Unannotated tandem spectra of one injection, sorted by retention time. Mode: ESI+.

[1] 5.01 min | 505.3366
110.0722/11;119.0906/18;237.9438/9;283.9526/11;
294.1933/12;301.9912/11;304.9903/12;310.9523/10;
318.9642/13;323.9934/9;340.0316/10;350.0977/10;
353.9469/14;366.2937/11;378.8599/10;380.4442/11;
412.2414/9;413.2736/11;415.2652/10;448.3317/9;
481.0711/10;505.3369/100

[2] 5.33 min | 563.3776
122.8731/7;151.0071/8;173.0679/11;176.0647/8;
192.8980/10;216.8810/6;269.2868/10;315.1056/9;
320.9373/7;321.2115/7;323.0419/7;342.9811/8;
375.0577/11;380.1413/7;413.2747/9;418.3011/9;
448.9922/8;473.0293/6;481.0138/8;505.9762/7;
543.0112/10;563.3755/100

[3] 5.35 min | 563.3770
115.0385/13;149.0155/12;162.0533/12;164.9280/10;
231.1189/15;244.9000/13;266.0961/13;325.9282/20;
347.9915/13;361.0167/13;366.9213/12;368.0341/10;
377.2245/12;390.2069/10;390.8630/13;401.0687/14;
434.0181/15;438.4525/10;441.9309/11;478.0623/13;
490.7240/12;563.3737/100

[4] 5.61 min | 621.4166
114.0639/9;140.0661/9;149.0106/9;176.0752/13;
195.9887/13;210.0528/12;221.0847/10;275.9364/13;
400.0062/9;415.0871/10;427.8937/11;429.4372/13;
431.2352/10;437.0838/9;472.7265/11;477.1454/10;
477.9882/20;539.9996/9;542.1822/10;545.9659/13;
619.2031/11;621.4200/100

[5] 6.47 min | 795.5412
119.0991/12;149.0177/11;151.0120/14;188.0011/11;
304.3617/13;409.9674/15;470.7878/9;491.8737/10;
517.0359/10;577.2441/13;582.9177/11;595.1287/10;
614.0151/11;621.0596/11;695.0081/9;733.0438/13;
754.8376/10;763.0768/10;791.5984/11;791.7986/11;
793.3361/10;795.5445/100

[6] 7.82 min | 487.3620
125.0023/10;164.9181/6;169.0254/5;176.0650/7;
198.8633/10;233.2001/6;287.1137/5;306.9795/8;
322.8960/10;356.8628/9;392.8745/6;407.2318/8;
429.2651/8;445.2603/6;482.2973/6;485.3844/8;
487.3607/100

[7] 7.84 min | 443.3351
176.0623/7;228.2720/12;240.0527/10;264.9724/9;
269.3263/8;280.1167/9;285.9694/8;303.9947/8;
341.0257/9;378.4344/10;443.3383/100

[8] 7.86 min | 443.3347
139.0119/5;143.1153/7;157.0890/11;176.0623/11;
179.0343/8;179.1301/9;189.0003/11;212.9761/9;
248.9832/6;282.9084/9;286.9418/7;301.0971/5;
303.0008/7;339.3391/6;347.1988/6;350.1871/15;
353.2367/6;381.1114/5;401.9814/9;429.2855/12;
435.0919/9;443.3371/100

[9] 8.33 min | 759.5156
119.8358/11;156.0964/13;168.0188/12;171.0758/13;
184.0741/100;185.0988/14;195.0050/22;267.3138/15;
268.9935/11;299.1959/12;332.1595/11;368.1983/12;
414.0878/12;427.1584/12;440.0777/12;502.4323/13;
525.9160/11;537.8912/12;546.3428/13;625.9547/15;
757.0437/16;757.4868/12

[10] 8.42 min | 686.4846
85.1067/7;111.1173/7;120.9669/11;123.1156/7;
137.1337/7;164.0076/6;177.1082/7;221.1350/7;
222.1472/7;239.2352/7;242.8403/6;244.0514/8;
258.1275/7;280.2618/7;302.9727/7;313.2874/9;
353.2660/11;354.2703/13;456.6658/8;523.4643/9;
549.4881/100;550.4847/8

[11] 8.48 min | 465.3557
150.9681/7;157.1038/7;162.9833/8;181.1469/8;
184.8905/6;184.9554/8;198.0201/6;232.7658/7;
242.8418/5;246.2021/5;260.2013/8;299.2541/6;
319.9160/7;331.2144/7;353.2281/7;406.3009/6;
414.1725/6;419.1961/4;443.6837/8;463.3085/4;
463.7108/7;465.3557/100

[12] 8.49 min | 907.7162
154.0786/5;162.0533/11;162.0723/5;211.2185/5;
281.9192/6;299.0306/5;314.2734/5;336.9334/5;
402.7624/5;411.1720/5;430.2204/6;463.2101/6;
463.4326/6;465.3546/100;466.3580/40;467.3613/8;
470.1068/6;511.2979/7;575.5087/5;614.0302/5;
667.4124/6;781.5065/5

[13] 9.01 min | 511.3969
116.0512/13;128.0654/13;135.0002/22;140.9614/13;
163.9057/9;231.9989/7;256.2648/9;257.2433/8;
283.2657/8;284.2669/11;310.2159/9;320.3354/11;
327.1923/9;330.9861/10;349.1157/11;376.9963/7;
397.1484/11;399.2728/12;400.1769/9;400.2689/11;
509.3372/8;511.3992/100

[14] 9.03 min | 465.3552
117.9627/6;135.0056/5;150.0995/6;161.0574/5;
163.0008/4;184.8914/5;199.0028/3;233.1598/5;
257.1124/6;284.8133/5;289.1407/3;313.9804/7;
325.8019/4;353.2212/3;354.2385/6;395.1658/3;
408.8848/4;425.2695/4;447.3501/5;459.3325/4;
463.3105/5;465.3572/100

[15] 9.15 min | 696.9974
117.0974/17;175.0296/12;186.1278/32;215.1456/17;
233.1754/24;244.1601/15;245.1676/13;251.1898/23;
302.2119/16;315.2751/12;328.7515/13;357.1777/12;
389.2768/14;415.0549/12;425.4589/12;457.2268/14;
523.4694/14;552.5060/100;553.5096/51;554.4966/12;
582.9420/12;694.5316/13

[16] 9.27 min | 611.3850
87.0442/16;89.0651/12;101.0625/12;121.9998/10;
162.9096/12;184.8916/9;203.1261/22;206.1470/11;
216.1672/11;258.1721/11;282.0292/10;284.8572/11;
324.8187/13;353.1426/18;423.8609/10;462.8761/10;
477.8099/13;533.1383/10;533.3357/11;602.6351/9;
609.3865/15;611.3877/100

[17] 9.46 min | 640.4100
87.0447/27;89.0615/18;117.0966/14;125.0421/14;
133.1061/14;159.1360/13;211.0336/13;231.1642/14;
258.1595/17;261.1723/25;291.2170/15;299.1544/13;
311.2956/23;341.1942/20;435.7800/14;457.2736/14;
473.2758/16;563.2029/13;573.3486/13;593.6050/14;
636.6078/14;640.4073/100

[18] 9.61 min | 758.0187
87.8724/15;91.1238/11;117.0952/16;118.9497/14;
164.0028/12;175.1372/12;183.8784/11;184.0736/100;
186.1264/22;195.0009/19;215.1487/17;258.8213/12;
351.2219/13;429.2952/15;454.1634/13;463.3860/12;
467.2281/13;551.9888/15;672.6565/14;754.6610/12;
755.5400/16;758.0283/12

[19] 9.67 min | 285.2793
121.1164/13;129.0571/11;133.0578/15;146.0589/25;
147.0699/15;160.0374/14;160.0602/16;161.0474/12;
170.0603/11;172.0832/12;174.0549/13;175.0634/79;
176.0742/14;176.9837/13;186.0541/100;187.0509/34;
188.0696/16;198.0898/14;200.0687/13;202.0843/12;
214.1056/10;230.1525/14

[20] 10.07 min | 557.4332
87.0430/6;107.9651/6;117.0878/7;151.0387/5;
182.1568/9;190.0672/6;206.1126/6;282.8174/7;
309.9392/5;315.0417/6;342.7524/5;372.1638/6;
387.1377/8;411.2560/5;473.3270/6;478.1833/6;
491.3619/7;504.3178/7;519.5286/6;554.8668/6;
555.3604/9;557.4391/100

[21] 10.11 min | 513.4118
132.0988/7;147.0997/8;152.1157/12;162.9451/13;
175.0312/8;184.8876/8;196.9751/8;203.0365/8;
256.2652/26;282.2696/11;285.8109/9;289.2086/9;
297.9073/9;336.8091/9;344.8684/8;375.0613/7;
412.8058/12;427.3140/8;450.3661/8;464.3013/7;
505.2561/8;513.4145/100

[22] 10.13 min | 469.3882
95.0846/10;132.1036/8;132.9893/13;182.9066/13;
184.8918/9;251.1334/8;267.1027/10;282.2501/10;
284.8141/8;287.1742/8;322.9637/7;337.1892/7;
374.3771/10;385.2323/13;389.9561/8;427.2838/11;
429.3184/10;448.2896/7;466.3606/15;466.5538/9;
467.8042/11;469.3897/100

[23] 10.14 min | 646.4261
101.0987/23;177.1216/33;198.9501/19;200.8586/28;
206.1407/26;215.1575/22;282.8248/20;284.8178/19;
293.2019/19;369.9476/19;380.7466/30;391.8112/21;
396.8404/25;421.8382/17;424.8077/19;497.8578/24;
503.9710/22;579.6500/21;643.5693/19;643.9476/23;
644.4299/25;646.4282/100

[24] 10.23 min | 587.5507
131.0821/12;133.0788/12;176.0650/32;184.8930/10;
215.1634/10;248.8641/9;271.0844/13;277.1204/9;
282.2802/9;284.8185/10;380.9446/9;393.0439/12;
411.0073/10;424.7627/9;432.2769/10;459.3189/11;
525.8571/12;531.0072/10;573.3687/12;584.8883/14;
585.5038/11;587.5462/100

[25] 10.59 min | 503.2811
122.0675/13;184.8944/20;185.8968/13;199.1288/15;
200.0640/17;211.9986/12;232.0650/13;245.0797/13;
252.8728/14;262.8688/15;302.2248/11;306.0244/13;
334.8120/11;343.2010/14;384.9731/11;399.2278/12;
413.2937/11;457.2774/26;458.2901/12;501.3882/13;
501.4239/25;503.2773/100

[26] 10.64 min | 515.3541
88.0734/18;107.9691/15;142.1011/19;158.9672/21;
162.0490/16;176.0633/16;177.0469/15;210.0437/16;
226.9455/23;257.2556/16;268.0739/16;277.1490/16;
288.1947/15;343.8238/20;356.8049/16;372.3896/15;
381.7971/22;382.9983/15;408.9930/18;510.8247/17;
513.4130/18;515.3553/100

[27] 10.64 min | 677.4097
85.1009/12;117.0898/14;140.9753/12;141.0721/12;
165.9247/14;174.0154/13;176.0732/14;203.0642/14;
311.2526/14;317.9306/12;323.9599/13;344.8751/13;
377.1656/15;377.2119/15;402.7294/12;416.7889/14;
483.8200/13;527.3694/12;546.4943/14;631.4005/12;
675.4295/13;677.4018/100

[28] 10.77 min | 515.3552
102.8851/16;114.0956/17;176.0671/14;181.9582/12;
182.9383/15;216.9334/12;254.1501/12;255.0637/13;
256.2624/16;283.2734/23;322.9127/11;362.1081/14;
381.7975/12;384.3264/17;387.6501/16;411.2599/12;
426.7877/15;469.3041/12;471.2878/15;512.4979/20;
513.4169/23;515.3547/100

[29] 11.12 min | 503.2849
158.9670/13;162.0484/16;162.9973/13;176.0756/14;
177.0397/13;184.8874/11;196.1533/13;209.9610/12;
226.9525/11;227.9508/10;242.8514/11;252.8818/10;
256.9029/11;275.0725/15;296.0170/10;320.8672/11;
368.9925/13;371.1647/13;457.2789/24;458.2807/22;
473.3587/10;503.2857/100

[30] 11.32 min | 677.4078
53.9064/12;88.0453/19;135.0044/15;175.0332/15;
175.0946/14;176.0659/16;181.0900/14;200.9452/12;
202.0058/14;226.9511/27;321.0285/17;350.8364/13;
372.0554/16;471.3210/14;541.0836/13;590.8472/16;
607.3857/14;629.3485/15;631.3918/12;675.4672/13;
675.5409/15;677.4056/100

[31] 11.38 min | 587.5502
61.8850/5;90.9776/7;107.9673/5;132.1015/5;
134.0135/6;161.0184/6;175.0347/5;176.0662/10;
184.8875/5;199.1348/7;216.9233/6;218.9232/6;
226.9523/6;291.1251/6;312.0497/5;351.2025/6;
357.0157/5;506.0024/6;570.5337/5;584.9108/5;
585.3436/5;587.5478/100

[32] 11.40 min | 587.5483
133.9882/7;158.9645/8;176.0594/6;184.8904/6;
215.0201/6;216.9157/6;218.9233/7;226.9490/7;
259.0480/7;270.1551/6;281.0119/6;337.1047/5;
352.8065/6;404.7554/5;449.9655/7;452.2793/6;
459.7464/6;497.3780/5;501.4652/5;585.4476/7;
585.5267/5;587.5493/100

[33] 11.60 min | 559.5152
87.0417/9;135.0043/9;162.0499/8;176.0668/15;
177.0676/9;180.9588/9;195.1121/9;216.9203/24;
218.9194/8;226.9513/23;230.0038/10;267.0945/10;
299.0875/8;323.8983/9;353.7988/9;356.0609/8;
431.0845/8;515.3175/14;557.3511/8;557.4340/24;
557.7595/11;559.5145/100

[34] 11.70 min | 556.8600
132.1079/27;195.9941/26;212.0859/24;216.9218/44;
218.9236/34;226.9559/100;259.1727/24;291.1658/22;
329.1369/25;346.1616/21;353.8002/21;363.9377/27;
444.0140/24;468.8313/24;489.0645/24;490.1510/22;
518.9675/22;553.8564/22;554.3517/21;554.4119/23;
554.8712/46;555.3536/32

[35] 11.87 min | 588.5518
161.0231/25;162.0630/17;176.0711/17;203.0954/19;
216.9227/32;218.9229/57;226.9514/21;226.9565/18;
269.0937/21;269.9912/16;312.0563/17;315.0061/19;
321.8595/19;357.0190/21;383.0035/18;403.2643/18;
407.7598/21;465.2477/21;474.3261/18;585.3765/17;
586.4447/17;588.5533/100

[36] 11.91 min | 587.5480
90.9736/11;132.9899/11;158.9631/11;162.0527/11;
172.9210/11;184.8953/10;196.9133/11;214.2507/10;
216.9214/10;218.9140/9;247.1255/9;284.8130/10;
296.2093/10;359.1329/12;419.3373/12;434.7542/10;
448.7968/12;517.4596/10;540.9363/10;578.9393/9;
585.4002/11;587.5475/100

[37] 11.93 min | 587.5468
82.9473/19;90.9795/15;119.9989/14;132.9868/14;
176.0620/14;190.0453/14;218.9186/23;226.9552/13;
232.0595/14;284.9209/12;291.2168/14;299.3123/17;
306.2164/13;317.9170/14;358.9039/14;384.9545/14;
390.9530/13;428.0210/16;459.3340/25;475.4576/13;
538.0101/17;587.5468/100

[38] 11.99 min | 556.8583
87.0412/52;90.9851/50;158.9627/64;160.0348/53;
171.9840/40;176.0667/50;216.9229/100;226.9578/51;
246.0270/41;250.1853/56;250.9531/58;256.9371/41;
270.9722/43;284.8099/43;284.9974/49;287.7901/45;
302.8303/43;377.8805/42;487.4390/44;515.3099/43;
536.5490/45;540.7706/43

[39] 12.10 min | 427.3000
90.9774/16;107.9692/12;135.0044/16;158.9635/43;
176.0827/10;184.8885/12;195.0932/15;205.0548/11;
214.0035/10;226.8018/10;226.9525/63;259.9505/10;
279.1383/11;300.9821/10;317.8916/13;357.1406/17;
366.6538/14;369.1399/11;385.3517/11;412.3205/10;
425.2194/13;427.3003/100

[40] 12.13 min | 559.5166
158.9693/11;162.0508/28;162.9975/13;175.0244/12;
176.0676/12;184.8987/16;189.0166/12;216.9232/15;
218.9971/12;220.0014/16;226.9534/13;252.8657/13;
252.9763/17;257.0014/11;284.9045/12;352.8069/14;
357.9108/12;489.4039/11;505.6813/14;515.3195/14;
523.8886/12;559.5170/100

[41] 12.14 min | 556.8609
80.9517/53;91.9759/56;158.0196/39;158.9600/53;
162.0584/44;162.8210/40;176.0640/88;198.9528/39;
216.9279/47;216.9836/39;226.9490/100;229.1166/50;
239.1663/57;255.8904/52;270.9728/47;311.2887/68;
358.0425/48;375.8707/46;376.7692/44;413.7520/48;
508.2640/44;515.3337/40

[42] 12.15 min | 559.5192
80.9501/8;90.9800/8;134.0140/7;170.9852/8;
176.0642/7;177.1272/12;186.0116/10;203.0087/8;
205.9251/8;216.9216/9;226.9538/13;250.8850/8;
285.0663/9;285.8186/8;299.0521/8;340.9529/9;
345.2278/7;399.2127/8;435.3622/9;470.3452/7;
515.3247/8;559.5183/100

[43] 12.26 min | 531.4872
85.9008/8;90.9781/20;124.0903/9;135.0051/8;
158.9638/30;162.0567/7;175.0297/7;177.0549/7;
200.9530/7;228.9511/9;253.8877/7;255.1563/7;
302.8241/11;340.9961/8;371.1566/8;395.8190/8;
414.0715/7;465.3717/11;485.3288/7;528.3928/7;
529.3386/7;531.4849/100

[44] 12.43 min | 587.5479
49.0376/9;148.9354/14;158.9681/11;162.0485/26;
176.0669/19;177.1347/10;184.8871/9;204.9899/9;
216.9231/15;218.9176/11;226.9519/24;227.1408/9;
249.9217/12;275.0984/9;276.9446/9;292.9838/12;
298.9893/13;299.9423/16;318.9904/10;386.2157/10;
403.2692/9;587.5499/100

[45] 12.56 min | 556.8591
90.9790/56;148.0365/36;158.9717/57;159.0381/47;
186.8905/39;193.0303/38;200.9511/43;216.9203/99;
218.9167/37;226.9495/100;282.9713/34;287.9961/39;
313.0619/41;327.1923/34;345.1711/67;346.9832/35;
437.8028/40;457.2730/39;516.4391/33;553.8531/35;
554.3208/36;555.3418/38

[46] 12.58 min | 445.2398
107.9671/12;125.0218/11;154.0536/10;175.0328/31;
176.0274/12;176.0632/16;183.9991/13;203.9775/13;
237.1501/16;241.9498/11;242.2839/14;297.1662/14;
341.1920/20;343.2049/11;345.2445/12;354.2375/13;
365.8665/14;373.1959/14;399.2320/30;443.2347/13;
443.2975/11;445.2405/100

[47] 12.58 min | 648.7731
80.9514/30;90.0583/32;200.1144/32;203.1312/47;
218.9180/45;226.9515/100;229.1400/34;243.9376/44;
261.1861/38;287.1833/34;311.0125/32;373.2534/33;
379.9234/47;384.1158/33;410.8446/32;586.5508/33;
610.9833/32;629.5788/35;632.4102/34;646.4308/81;
646.9276/31;648.7706/77

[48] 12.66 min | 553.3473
88.8890/12;113.1339/13;166.0866/20;176.0437/13;
185.8866/12;205.0412/13;216.9244/18;226.9474/32;
259.8231/14;327.1963/14;346.8688/13;483.4279/16;
492.9857/13;509.4926/12;511.3969/14;522.7656/12;
550.6304/100;551.3562/15;551.4704/14;551.6288/45;
551.7022/12;553.3399/24

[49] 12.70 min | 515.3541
52.0790/9;158.9618/17;175.0304/12;175.8986/11;
176.0671/20;176.1571/10;181.9452/12;184.8987/13;
184.9797/12;209.8311/13;216.9250/12;218.9176/11;
222.2154/12;226.9551/10;258.1499/11;321.2401/11;
384.4091/11;437.2254/11;471.3361/10;513.3792/12;
513.4146/18;515.3537/100

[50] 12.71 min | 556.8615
133.0901/27;139.1548/24;158.9625/69;162.0507/53;
200.9534/36;203.1243/25;216.9232/84;218.9175/25;
226.9522/100;239.2339/25;242.2845/28;253.0806/24;
271.1659/29;285.0013/23;286.9482/24;296.9751/24;
309.3136/24;316.3137/24;445.2386/28;510.4039/28;
554.0363/30;554.8695/27

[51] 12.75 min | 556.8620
157.0338/24;158.9614/43;200.9526/21;216.9244/53;
218.9203/19;220.9633/22;226.9506/100;237.1442/21;
284.9090/37;287.9863/19;294.9432/26;298.0265/19;
304.9580/22;327.1995/26;342.0168/19;377.2276/25;
388.8764/26;406.0400/19;428.9962/20;507.2956/20;
523.3696/20;554.3660/22

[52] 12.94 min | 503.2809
80.9515/12;148.0363/14;162.0520/26;162.9988/13;
168.0672/13;170.9841/10;176.0668/25;177.0786/12;
184.8917/11;216.9243/13;232.9872/12;294.7754/12;
301.2093/11;306.9327/11;341.1821/10;371.1632/21;
406.2035/10;421.0692/11;457.2777/46;501.2880/13;
501.3362/10;503.2797/100

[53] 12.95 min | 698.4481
87.0453/17;158.9876/18;164.0072/14;189.0733/15;
199.9178/14;200.1174/17;216.9226/21;218.9193/16;
226.9519/100;247.1224/14;268.9566/16;294.8642/14;
311.2957/14;326.9472/17;342.0566/15;342.7114/14;
362.9232/36;398.9919/15;478.9391/23;565.0001/24;
600.0159/14;698.4510/64

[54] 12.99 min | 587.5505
90.9812/11;130.1572/11;161.0173/11;162.0558/18;
174.9559/10;184.8904/11;185.8892/9;216.9247/19;
218.9175/9;226.9583/14;283.2760/15;295.2372/11;
312.0430/11;335.0421/11;352.8963/12;387.1343/11;
404.2798/12;451.2317/11;459.3355/12;553.3485/9;
570.5295/10;587.5482/100

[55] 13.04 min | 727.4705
216.9220/5;685.4377/100;685.5941/5;686.4412/40;
687.4442/17;724.4980/6;727.4780/6

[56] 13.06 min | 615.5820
87.0415/7;107.9675/6;158.0224/7;158.9648/14;
162.0562/8;175.9544/7;176.0631/13;187.9117/7;
217.2653/6;226.9559/8;279.1829/8;283.2863/7;
291.0007/7;343.2213/6;410.8828/8;546.9480/6;
582.3724/7;594.9316/6;612.4174/6;612.9286/6;
613.3372/7;615.5792/100

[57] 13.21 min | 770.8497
158.9623/22;194.9990/9;195.0240/5;200.9510/7;
226.9513/100;294.8373/6;294.9349/12;298.0294/5;
303.0414/6;362.9240/24;362.9712/5;365.1028/6;
420.8863/6;430.9134/24;431.9211/5;437.1789/5;
480.8605/5;498.8947/12;507.8015/6;566.8975/12;
762.4940/5;763.3945/6

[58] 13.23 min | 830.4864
158.9628/16;162.0453/17;191.0714/15;216.9253/33;
226.9516/100;256.9629/22;294.9367/13;352.8945/19;
362.9276/41;420.8853/40;422.8784/14;423.8766/13;
430.9087/36;456.8475/15;488.8681/15;501.2640/14;
556.8641/18;566.9072/14;634.8721/19;762.4951/62;
763.4993/45;764.5056/18

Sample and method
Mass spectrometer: maXis
This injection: run type: blank
Data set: CF Strains Todd Hewitt Agar
